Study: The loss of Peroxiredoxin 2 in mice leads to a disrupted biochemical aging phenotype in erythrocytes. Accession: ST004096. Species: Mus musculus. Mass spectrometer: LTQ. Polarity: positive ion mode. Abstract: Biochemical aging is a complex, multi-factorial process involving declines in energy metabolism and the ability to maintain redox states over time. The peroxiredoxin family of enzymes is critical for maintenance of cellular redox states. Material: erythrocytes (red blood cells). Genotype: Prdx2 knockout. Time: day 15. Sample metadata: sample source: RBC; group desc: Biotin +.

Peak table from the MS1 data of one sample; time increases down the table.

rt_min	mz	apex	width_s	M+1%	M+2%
5.87	342.4	1.2e4	3	-	-
5.87	552.2	1.1e4	8	-	-
5.87	533.3	1.1e4	2	-	-
5.87	851.8	9.7e3	8	-	-
5.87	505.4	9.2e3	6	-	-
5.87	587.6	7.7e3	2	-	-
5.87	789.5	5.0e4	8	-	-
5.87	601.6	3.7e4	2	-	-
5.87	867.7	3.7e4	2	-	-
5.87	382.2	3.3e4	4	-	-
5.87	164.1	2.5e4	3	-	-
5.87	208.2	2.5e4	9	-	-
5.87	103.2	2.4e4	12	-	-
5.87	466.2	2.3e4	5	-	-
5.87	602.2	2.1e4	4	-	-
5.87	511.1	2.0e4	3	52	-
5.87	381.2	1.8e4	5	-	-
5.87	481.6	1.7e4	2	-	-
5.87	216.1	1.6e4	5	-	-
5.87	841.9	1.5e4	3	-	-
5.87	876.6	1.5e4	2	-	-
5.87	664.5	1.2e4	4	-	-
5.87	880.5	1.2e4	2	-	-
5.87	483.3	1.1e4	2	-	-
5.87	155.1	1.0e4	17	-	-
5.87	236.2	1.0e4	6	-	-
5.87	443.3	1.0e4	7	-	-
5.87	572.1	9.1e3	8	-	-
5.87	905.7	8.1e3	5	-	-
5.87	543.4	7.5e3	4	-	-
5.87	561.6	7.2e3	4	-	-
5.88	557.5	4.8e4	2	24	29
5.88	790.5	4.7e4	5	-	-
5.88	579.6	4.2e4	2	-	-
5.88	510.3	3.3e4	3	-	-
5.88	858.6	2.0e4	2	83	-
5.88	423.3	1.5e4	5	-	-
5.88	504.6	1.4e4	4	-	-
5.88	320.3	1.4e4	3	-	-
5.88	479.1	1.2e4	4	-	-
5.88	606.5	1.1e4	9	-	-
5.88	624.9	1.0e4	2	-	-
5.88	222.2	1.0e4	4	-	-
5.88	515.5	9.9e3	4	-	-
5.88	663.7	9.8e3	4	-	-
5.88	964.3	9.4e3	4	-	-
5.88	250.2	9.4e3	5	-	-
5.88	264.1	8.6e3	4	-	-
5.88	473.6	8.0e3	3	-	-
5.88	724.9	7.9e3	2	-	-
5.89	449.3	6.5e4	4	-	-
5.89	205.1	5.1e4	33	-	-
5.89	825.8	4.7e4	2	60	-
5.89	897.3	3.1e4	2	-	-
5.89	626.0	2.4e4	3	-	-
5.89	131.2	1.3e4	13	-	-
5.89	427.2	1.3e4	5	-	-
5.89	929.2	8.8e3	2	-	-
5.89	541.3	8.1e3	3	-	-
5.89	612.2	8.1e3	4	-	-
5.89	893.7	7.7e3	3	-	-
5.89	795.5	6.4e4	3	-	-
5.89	535.6	3.6e4	2	-	-
5.89	688.8	2.3e4	2	-	-
5.89	926.4	2.2e4	2	-	-
5.89	463.7	1.9e4	3	-	-
5.89	513.3	1.7e4	2	-	-
5.89	719.8	1.6e4	2	-	-
5.89	189.1	1.5e4	11	-	-
5.89	492.9	1.3e4	3	-	-
5.89	482.3	1.1e4	5	-	-
5.89	347.7	9.6e3	3	-	-
5.89	335.1	8.1e3	3	-	-
5.89	726.5	7.7e3	3	-	-
5.90	409.0	6.1e4	2	-	-
5.90	405.2	5.9e4	3	-	-
5.90	422.2	3.2e4	3	-	-
5.90	503.4	2.3e4	3	-	-
5.90	911.8	1.9e4	4	-	-
5.90	520.3	1.8e4	2	-	-
5.90	176.1	1.7e4	9	-	-
5.90	310.3	1.6e4	5	-	-
5.90	240.2	1.6e4	12	-	-
5.90	613.4	1.5e4	7	-	-
5.90	870.3	1.5e4	2	-	-
5.90	773.4	1.4e4	6	-	-
5.90	912.5	1.2e4	4	-	-
5.90	865.7	1.1e4	6	-	-
5.90	477.1	9.4e3	4	-	-
5.91	491.5	4.6e4	3	-	-
5.91	819.5	1.7e4	2	-	-
5.91	778.7	1.6e4	2	-	-
5.91	310.5	1.2e4	7	-	-
5.91	469.4	1.1e4	5	-	-
5.91	910.6	8.7e3	3	-	-
5.91	506.4	8.4e3	2	-	-
5.91	122.2	7.7e3	4	-	-
5.91	468.1	7.3e3	5	-	-
5.92	387.3	2.6e4	2	-	-
5.92	371.3	2.2e4	2	-	-
5.92	643.3	1.7e4	3	60	-
5.92	775.6	1.4e4	2	-	-
5.92	623.4	1.2e4	1	-	-
5.92	556.3	8.0e3	4	-	-
5.92	458.3	7.7e3	3	-	-
5.92	382.3	1.6e4	6	-	-
5.92	475.8	1.5e4	2	-	-
5.92	860.2	1.3e4	3	-	-
5.92	822.2	1.3e4	3	-	-
5.92	940.4	1.2e4	4	-	-
5.92	868.7	1.2e4	3	-	-
5.92	296.4	1.1e4	2	-	-
5.92	920.7	1.0e4	3	-	-
5.93	896.5	1.5e4	5	-	-
5.93	254.2	1.1e4	14	-	-
5.93	464.2	9.1e3	2	-	-
5.93	591.4	8.3e3	3	-	-
5.94	548.1	2.4e4	2	-	-
5.94	184.2	2.2e4	5	-	-
5.94	643.6	2.0e4	3	-	-
5.94	444.4	9.7e3	3	-	-
5.94	348.2	8.7e3	4	-	-
5.94	283.3	8.2e3	3	-	-
5.94	105.1	8.0e3	2	-	-
5.94	374.3	7.6e3	2	-	-
5.94	115.3	7.1e3	4	-	-
5.94	816.5	6.0e4	4	52	-
5.94	434.5	1.3e4	4	-	-
5.94	233.1	1.0e4	7	-	-
5.94	229.1	9.9e3	3	-	-
5.95	410.7	3.0e4	3	-	-
5.95	955.4	2.7e4	5	62	-
5.95	256.2	2.0e4	4	-	-
5.95	849.3	1.4e4	2	-	-
5.95	774.1	1.2e4	3	-	-
5.95	965.4	9.6e3	2	-	-
5.95	672.3	7.9e3	3	-	-
5.95	226.3	7.8e3	5	-	-
5.95	341.3	7.6e3	4	-	-
5.95	752.3	7.4e3	5	-	-
5.96	775.1	1.5e4	3	-	-
5.96	338.2	2.6e4	1	-	-
5.96	298.3	1.6e4	2	-	-
5.96	194.0	9.6e3	4	-	-
5.96	358.3	8.8e3	3	-	-
5.96	241.2	7.9e3	2	-	-
5.96	929.1	7.6e3	6	-	-
5.97	390.4	3.7e4	4	-	-
5.97	435.6	1.7e4	4	-	-
5.97	772.2	1.5e4	5	-	-
5.97	925.8	1.4e4	3	-	-
5.97	270.3	1.4e4	4	-	-
5.97	304.1	1.2e4	3	-	-
5.97	853.7	8.4e3	3	-	-
5.98	732.3	6.8e4	3	-	-
5.98	835.5	3.7e4	3	-	-
5.98	633.2	2.1e4	3	-	-
5.98	525.1	1.0e4	2	-	-
5.98	730.4	2.7e4	4	-	-
5.98	875.8	7.9e3	5	-	-
5.99	496.6	6.7e4	4	-	-
5.99	731.4	6.4e4	3	-	-
5.99	718.4	3.2e4	3	-	-
5.99	848.4	2.3e4	2	-	-
5.99	302.1	1.9e4	2	-	-
5.99	240.2	1.9e4	2	-	-
5.99	404.7	1.2e4	7	-	-
5.99	605.2	8.8e3	3	-	-
6.00	816.5	6.6e4	3	-	-
6.00	794.5	4.4e4	3	-	-
6.00	468.0	4.2e4	4	-	-
6.00	820.2	3.5e4	4	-	-
6.00	523.4	3.4e4	4	-	-
6.00	510.6	3.1e4	2	53	-
6.00	727.5	8.1e3	4	-	-
6.00	495.1	6.1e4	3	-	-
6.00	717.4	4.1e4	5	-	-
6.00	858.5	3.1e4	5	-	-
6.00	823.7	8.6e3	6	-	-
6.01	620.6	6.8e4	4	-	-
6.01	873.3	4.4e4	3	-	-
6.01	820.8	3.2e4	3	-	-
6.01	774.7	1.8e4	5	-	-
6.01	674.3	1.3e4	8	-	-
6.01	480.2	8.6e3	6	-	-
6.02	792.5	6.6e4	4	60	-
6.02	836.4	5.3e4	5	76	-
6.02	856.3	4.2e4	4	71	-
6.02	275.3	1.5e4	4	-	-
6.03	456.1	5.1e4	5	-	-
6.03	497.0	3.1e4	5	-	-
6.03	844.7	2.7e4	4	-	-
6.03	671.3	1.8e4	2	-	-
6.03	877.7	1.8e4	3	-	-
6.03	212.3	1.7e4	2	-	-
6.03	297.2	3.6e4	2	-	-
6.03	770.4	2.3e4	2	-	-
6.03	756.7	2.3e4	4	-	-
6.03	459.2	2.1e4	5	-	-
6.03	494.7	1.9e4	4	-	-
